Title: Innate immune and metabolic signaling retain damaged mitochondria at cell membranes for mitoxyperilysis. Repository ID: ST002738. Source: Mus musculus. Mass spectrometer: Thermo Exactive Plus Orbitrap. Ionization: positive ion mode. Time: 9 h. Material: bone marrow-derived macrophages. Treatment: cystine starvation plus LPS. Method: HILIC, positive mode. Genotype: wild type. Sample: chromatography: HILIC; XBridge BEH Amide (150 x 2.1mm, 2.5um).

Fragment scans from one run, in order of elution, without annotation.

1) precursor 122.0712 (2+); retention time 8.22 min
Mass	norm. int.
54.034	7
58.029	2
62.929	1
68.050	1
81.045	16
82.053	12
95.060	6
105.045	1
122.071	100

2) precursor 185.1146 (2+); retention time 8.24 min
Mass	norm. int.
56.185	1
56.807	1
58.065	4
59.061	1
72.845	1
75.564	1
84.823	1
91.755	1
94.381	1
97.065	1
99.066	1
101.046	1
112.076	2
123.117	2
126.110	1
127.086	1
129.018	1
140.107	4
162.530	1
171.714	1
179.991	1
185.115	100

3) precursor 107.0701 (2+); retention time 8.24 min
Mass	norm. int.
56.050	2
63.044	2
66.034	100
67.042	3
79.054	9
80.049	7
89.060	49
91.054	6
105.070	3

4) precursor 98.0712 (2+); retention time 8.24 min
Mass	norm. int.
54.034	16
56.037	2
56.050	2
57.021	2
57.045	22
71.060	4
81.045	62
98.071	100

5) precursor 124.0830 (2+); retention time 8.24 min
Mass	norm. int.
56.050	1
81.045	1
81.053	2
82.052	1
83.024	1
83.056	2
83.060	5
97.076	1
107.060	1
124.087	100

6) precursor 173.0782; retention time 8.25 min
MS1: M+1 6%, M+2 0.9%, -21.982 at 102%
Mass	norm. int.
59.049	1
173.078	100

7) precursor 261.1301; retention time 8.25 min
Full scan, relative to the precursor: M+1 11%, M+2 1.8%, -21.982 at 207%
Mass	norm. int.
261.130	100

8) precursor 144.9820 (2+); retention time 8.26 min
Mass	norm. int.
57.070	2
62.929	15
86.060	6
89.060	2
103.955	4
121.966	100
144.982	2

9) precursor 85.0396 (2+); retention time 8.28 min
Mass	norm. int.
57.045	1
58.065	3
68.050	5
85.040	100

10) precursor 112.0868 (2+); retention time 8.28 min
Mass	norm. int.
53.998	1
54.034	2
55.018	1
56.050	1
59.061	2
67.054	1
68.050	3
69.045	1
70.029	1
70.053	18
70.065	10
71.037	18
71.060	8
84.056	1
85.076	5
95.024	2
95.060	6
95.086	4
112.087	100

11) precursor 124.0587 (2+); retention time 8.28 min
Mass	norm. int.
81.045	3
81.053	7
82.053	5
83.024	4
83.056	10
83.060	21
97.076	4
124.059	100

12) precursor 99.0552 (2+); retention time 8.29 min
Mass	norm. int.
54.034	3
55.037	4
55.055	1
56.050	16
57.045	38
58.029	25
58.053	3
58.065	5
71.049	3
71.060	5
72.044	18
81.045	4
81.070	3
82.048	15
82.065	14
99.055	100

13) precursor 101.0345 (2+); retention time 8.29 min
Mass	norm. int.
55.055	3
57.070	7
59.061	100
60.045	8
101.035	4

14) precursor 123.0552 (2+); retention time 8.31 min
Mass	norm. int.
78.034	1
80.049	9
82.052	11
96.044	2
106.029	1
123.055	100

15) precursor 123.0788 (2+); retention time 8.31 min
Mass	norm. int.
78.034	5
80.049	73
82.053	100
96.044	17
106.029	6
123.079	4

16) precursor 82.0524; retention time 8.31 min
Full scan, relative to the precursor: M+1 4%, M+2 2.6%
Mass	norm. int.
50.958	8
54.034	14
55.038	100
64.079	8
82.052	89

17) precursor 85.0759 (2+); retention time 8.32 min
Mass	norm. int.
53.187	2
56.050	2
57.045	2
58.065	10
67.054	2
68.050	15
85.076	100

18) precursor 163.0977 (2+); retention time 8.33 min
Mass	norm. int.
54.034	87
55.055	26
57.070	92
58.518	3
68.055	3
81.045	87
82.053	4
83.085	3
89.060	76
97.076	4
101.096	7
101.728	3
107.049	3
107.070	12
110.071	21
119.394	3
122.071	65
123.079	13
123.120	3
136.087	7
154.535	3
163.098	100

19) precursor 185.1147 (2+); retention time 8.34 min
Mass	norm. int.
50.731	1
57.497	1
58.065	5
63.655	1
65.997	1
83.516	1
92.193	1
113.112	1
123.117	2
126.111	2
128.581	1
140.107	2
143.057	2
158.071	1
167.154	1
174.778	1
177.234	1
177.523	1
185.115	100
193.825	1
202.477	1

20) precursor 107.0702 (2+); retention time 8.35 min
Mass	norm. int.
56.050	3
57.397	2
63.044	6
66.034	100
67.360	2
79.054	13
80.049	5
89.060	100
91.054	23
105.070	6
109.065	4
119.060	5

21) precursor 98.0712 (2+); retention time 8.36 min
Mass	norm. int.
54.034	15
56.037	2
56.050	2
57.021	1
57.045	21
71.060	3
81.045	60
98.071	100

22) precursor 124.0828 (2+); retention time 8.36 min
Mass	norm. int.
80.049	17
81.053	49
82.053	37
83.024	28
83.056	46
83.060	100
97.048	14
97.076	13

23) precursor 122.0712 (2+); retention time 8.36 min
Mass	norm. int.
54.034	6
58.029	2
68.050	1
81.045	15
82.052	11
95.060	6
104.070	1
122.071	100

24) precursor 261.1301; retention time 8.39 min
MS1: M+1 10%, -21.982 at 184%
Mass	norm. int.
261.130	100

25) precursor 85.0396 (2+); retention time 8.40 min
Mass	norm. int.
58.065	2
68.050	4
85.040	100

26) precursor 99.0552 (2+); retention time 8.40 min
Mass	norm. int.
53.039	1
54.034	3
55.018	1
55.037	1
55.055	1
56.050	15
57.045	38
58.029	18
58.053	1
58.065	6
71.049	1
71.060	6
72.044	16
81.045	3
81.070	2
82.029	3
82.048	14
82.065	12
99.055	100

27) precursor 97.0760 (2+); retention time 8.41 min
Mass	norm. int.
54.034	1
55.055	1
56.013	1
56.050	19
68.050	1
69.045	5
70.065	4
80.049	3
82.053	2
97.076	100

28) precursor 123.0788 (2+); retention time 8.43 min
Mass	norm. int.
78.034	7
80.049	100
82.052	86
96.044	21
106.029	10

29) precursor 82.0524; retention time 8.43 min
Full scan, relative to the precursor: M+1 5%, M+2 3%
Mass	norm. int.
54.034	20
55.038	86
67.029	13
79.965	6
82.052	100

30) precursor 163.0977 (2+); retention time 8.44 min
Mass	norm. int.
53.886	3
54.034	42
55.055	38
57.070	100
64.093	3
81.045	32
83.085	4
89.060	84
95.029	3
95.061	3
101.096	25
107.070	8
110.071	7
113.182	4
122.071	31
133.588	4
136.087	4
144.444	3
146.071	3
154.442	4
163.098	55
166.898	4

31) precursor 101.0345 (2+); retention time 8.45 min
Mass	norm. int.
55.055	4
57.070	12
59.061	100
60.045	9
101.035	3

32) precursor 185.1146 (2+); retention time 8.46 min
Mass	norm. int.
50.014	1
54.225	1
54.668	1
56.005	1
58.065	1
67.284	1
79.860	1
81.018	1
90.914	1
91.096	1
98.035	1
100.112	2
106.138	1
113.647	1
118.576	1
132.922	1
140.107	3
143.056	1
143.085	1
163.420	1
180.082	1
185.115	100

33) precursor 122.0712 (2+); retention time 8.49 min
Mass	norm. int.
54.034	5
58.029	1
68.049	1
81.045	14
82.052	11
95.060	6
104.070	1
122.071	100

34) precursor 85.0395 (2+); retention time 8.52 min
Mass	norm. int.
53.664	1
57.045	1
58.065	6
59.016	1
62.474	1
67.054	1
68.050	4
78.719	1
79.778	1
85.040	100
91.623	1

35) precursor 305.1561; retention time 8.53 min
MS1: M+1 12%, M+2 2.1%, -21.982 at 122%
Mass	norm. int.
305.156	100

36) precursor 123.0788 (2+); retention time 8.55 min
Mass	norm. int.
78.034	8
80.049	100
82.052	38
96.044	28
106.029	10

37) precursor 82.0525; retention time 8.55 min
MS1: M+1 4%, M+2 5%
Mass	norm. int.
52.900	6
54.034	34
55.037	81
56.909	6
72.077	7
82.052	100

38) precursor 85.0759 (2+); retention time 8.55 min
Mass	norm. int.
56.050	2
58.065	12
68.049	11
85.076	100
104.323	1

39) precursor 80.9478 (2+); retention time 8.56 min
Mass	norm. int.
54.034	100
80.948	8

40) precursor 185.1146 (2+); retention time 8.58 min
Mass	norm. int.
58.065	3
59.061	1
81.070	1
84.081	1
92.910	1
93.070	1
100.112	2
106.430	1
110.235	1
112.075	6
113.003	1
123.117	3
125.108	1
126.110	1
140.107	4
143.057	1
151.415	1
180.304	1
185.115	100
192.509	1
200.916	1
202.812	1

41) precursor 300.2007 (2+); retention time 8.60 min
Mass	norm. int.
57.070	3
58.065	6
60.045	7
63.007	6
69.070	3
71.086	3
74.060	3
81.070	4
87.044	3
89.060	100
95.085	6
133.086	39
136.062	77
137.065	5
177.112	7
254.284	5
270.278	20
282.278	12

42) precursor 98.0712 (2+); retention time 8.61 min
Mass	norm. int.
54.034	15
56.037	2
56.050	3
57.045	21
70.065	1
71.060	3
81.045	54
98.071	100

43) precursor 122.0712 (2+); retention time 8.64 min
Mass	norm. int.
54.034	5
56.050	1
58.029	1
68.050	1
80.948	1
81.045	14
82.052	9
94.065	1
95.060	6
104.070	2
122.071	100

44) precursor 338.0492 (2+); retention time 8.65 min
Mass	norm. int.
57.070	34
81.070	36
83.049	26
83.086	26
96.995	100
97.101	28
102.091	42
114.593	28
136.574	29
146.510	26
154.086	26
161.126	27
174.058	58
182.081	25
183.085	38
194.855	26
219.977	26
251.407	26
256.263	56
266.729	27
312.580	26
358.204	26

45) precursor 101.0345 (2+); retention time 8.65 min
Mass	norm. int.
55.055	6
57.070	22
59.061	100
60.045	10
101.035	4

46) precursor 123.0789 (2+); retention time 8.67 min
Mass	norm. int.
78.034	6
80.049	100
82.052	71
96.044	22
106.029	8

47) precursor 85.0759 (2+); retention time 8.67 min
Mass	norm. int.
52.361	1
56.050	1
58.065	12
63.540	1
66.207	1
67.243	1
68.024	2
68.049	8
74.912	1
75.861	2
76.858	1
85.076	100
88.681	1
103.443	1

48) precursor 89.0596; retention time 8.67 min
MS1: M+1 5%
Mass	norm. int.
58.029	88
71.069	13
72.044	21
72.081	5
89.060	100

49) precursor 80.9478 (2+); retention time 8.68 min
Mass	norm. int.
54.034	100
79.054	2
80.948	14

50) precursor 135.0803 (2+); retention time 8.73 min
Mass	norm. int.
79.054	3
91.054	8
93.045	2
94.053	3
105.070	8
107.085	100
109.065	4
119.060	5
135.080	17

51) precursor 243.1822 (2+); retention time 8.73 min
Mass	norm. int.
62.060	18
81.070	9
84.081	2
95.086	2
102.091	100
103.095	3
123.117	37
128.107	4
184.170	2
225.163	4
243.183	7
302.195	41
303.199	3
424.305	7

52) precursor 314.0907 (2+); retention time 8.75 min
Mass	norm. int.
97.028	54
103.021	7
136.062	100
143.016	3
164.057	8
178.072	5
296.081	2

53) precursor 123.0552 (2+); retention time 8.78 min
Mass	norm. int.
80.049	8
81.070	1
82.053	24
95.085	1
96.044	3
106.029	1
123.055	100

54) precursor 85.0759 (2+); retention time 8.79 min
Mass	norm. int.
50.991	1
52.124	1
52.566	1
55.110	1
58.065	12
67.054	3
67.246	1
68.024	2
68.050	14
68.829	1
85.076	100
89.165	1
92.952	1
103.010	1

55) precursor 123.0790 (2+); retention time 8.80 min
Mass	norm. int.
80.049	26
81.070	3
82.052	100
96.044	7
123.080	10

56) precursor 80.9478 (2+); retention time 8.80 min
Mass	norm. int.
53.039	2
54.034	100
79.054	5
80.948	25

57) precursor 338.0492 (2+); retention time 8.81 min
Mass	norm. int.
71.037	32
81.070	28
82.065	28
96.995	84
97.101	27
102.091	49
123.591	21
133.065	25
154.086	33
155.089	32
174.058	100
182.081	31
183.084	90
191.339	22
214.096	25
230.224	25
256.263	93
285.352	27
297.409	24
328.608	23
341.266	27
348.991	24

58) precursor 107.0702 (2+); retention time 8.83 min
Mass	norm. int.
58.476	2
62.426	2
63.044	6
66.034	11
76.515	2
79.054	12
89.060	100
90.752	2
91.054	25
105.070	12
109.065	4
114.238	2
114.243	3
119.060	10
120.783	2
123.043	2

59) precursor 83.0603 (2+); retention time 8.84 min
Mass	norm. int.
53.039	2
55.055	45
56.050	36
83.060	100

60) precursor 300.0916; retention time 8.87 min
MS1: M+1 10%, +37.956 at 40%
Mass	norm. int.
61.011	2
63.007	8
77.022	3
97.028	3
136.062	100
137.059	3
137.065	8
138.068	2
147.027	3

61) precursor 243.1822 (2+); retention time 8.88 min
Mass	norm. int.
57.070	2
62.060	19
81.070	9
84.081	2
95.085	2
102.091	100
103.095	2
123.117	32
124.120	2
128.107	4
225.164	3
243.183	5
302.195	42
303.199	5
424.305	7

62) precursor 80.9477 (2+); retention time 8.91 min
Mass	norm. int.
54.034	100
79.054	6
80.948	41

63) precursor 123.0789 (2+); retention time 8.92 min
Mass	norm. int.
80.049	25
81.070	4
82.052	100
95.085	3
96.044	7
123.080	19
